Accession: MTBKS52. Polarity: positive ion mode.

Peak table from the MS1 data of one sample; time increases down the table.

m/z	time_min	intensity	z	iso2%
573.512	15.70	1.4e1	-	-
650.641	15.71	4.6e1	-	-
658.623	15.71	3.2e1	-	-
506.468	15.71	1.9e1	-	-
638.641	15.72	4.2e1	-	-
100.962	15.72	1.6e1	-	-
182.965	15.73	3.8e1	-	-
644.609	15.73	3.6e1	-	-
600.549	15.73	3.3e1	-	-
595.591	15.73	2.8e1	-	-
586.524	15.73	2.7e1	-	-
525.521	15.73	2.6e1	-	-
624.631	15.74	5.5e1	-	-
622.622	15.74	5.3e1	-	-
550.533	15.74	4.9e1	-	-
145.955	15.74	3.8e1	-	-
692.673	15.74	2.8e1	-	-
597.609	15.74	2.4e1	-	-
528.550	15.74	2.2e1	-	-
671.625	15.74	1.5e1	-	-
728.664	15.74	1.5e1	-	-
273.170	15.74	1.0e1	-	-
508.479	15.75	3.6e1	-	-
690.674	15.75	2.7e1	-	-
559.473	15.75	2.0e1	-	-
726.690	15.75	1.4e1	-	-
747.569	15.75	1.4e1	-	-
642.583	15.75	3.0e1	-	-
720.718	15.75	1.7e1	-	-
758.471	15.75	1.6e1	-	-
243.885	15.76	5.4e1	-	-
113.014	15.76	4.4e1	-	-
676.659	15.76	3.3e1	-	-
532.471	15.76	2.3e1	-	-
542.570	15.76	2.2e1	-	-
714.656	15.76	1.5e1	-	-
554.558	15.77	5.4e1	-	-
679.652	15.77	2.5e1	-	-
165.994	15.77	2.3e1	-	-
659.491	15.77	8.2e0	-	-
610.606	15.78	4.6e1	-	-
579.556	15.78	4.5e1	-	-
628.556	15.78	3.2e1	-	-
496.482	15.78	2.9e1	-	-
528.427	15.78	1.9e1	-	-
660.628	15.79	4.5e1	-	-
596.606	15.79	4.3e1	-	-
609.614	15.79	4.3e1	-	-
526.525	15.79	4.0e1	-	-
567.556	15.79	3.9e1	-	-
647.624	15.79	3.0e1	-	-
569.581	15.79	2.4e1	-	-
547.486	15.79	1.8e1	-	-
117.964	15.79	1.3e1	-	-
495.319	15.79	1.3e1	-	-
727.686	15.79	7.1e0	-	-
534.502	15.80	3.7e1	-	-
537.514	15.80	2.6e1	-	-
679.676	15.80	2.8e1	-	-
182.191	15.80	2.6e1	-	-
518.469	15.80	1.7e1	-	-
606.592	15.81	5.6e1	-	-
562.530	15.81	4.8e1	-	-
617.568	15.81	3.6e1	-	-
560.509	15.81	3.4e1	-	-
549.508	15.81	2.6e1	-	-
561.509	15.81	2.5e1	-	-
136.023	15.81	1.5e1	-	-
602.558	15.82	4.6e1	-	-
522.493	15.82	4.3e1	-	-
100.012	15.82	3.0e1	-	-
656.603	15.82	2.1e1	-	-
521.484	15.82	1.8e1	-	-
697.659	15.82	1.2e1	-	-
568.580	15.83	4.8e1	-	-
635.617	15.83	3.9e1	-	-
565.539	15.83	3.9e1	-	-
112.516	15.83	3.3e1	-	-
354.196	15.83	3.2e1	-	-
553.540	15.83	3.0e1	-	-
645.611	15.83	2.9e1	-	-
589.546	15.83	2.8e1	-	-
642.598	15.83	2.6e1	-	-
693.638	15.83	1.9e1	-	-
102.127	15.83	1.6e1	-	-
112.081	15.83	1.2e1	-	-
648.630	15.84	5.4e1	-	-
397.210	15.84	5.2e1	-	-
510.491	15.84	5.0e1	-	-
690.690	15.84	2.7e1	-	-
142.989	15.84	2.2e1	-	-
691.667	15.84	1.5e1	-	-
397.219	15.85	5.5e1	-	-
674.651	15.85	4.4e1	-	-
186.978	15.85	3.2e1	-	-
523.488	15.85	2.5e1	-	-
114.015	15.85	1.8e1	-	-
585.494	15.85	1.7e1	-	-
487.358	15.85	1.5e1	-	-
622.609	15.86	5.4e1	-	-
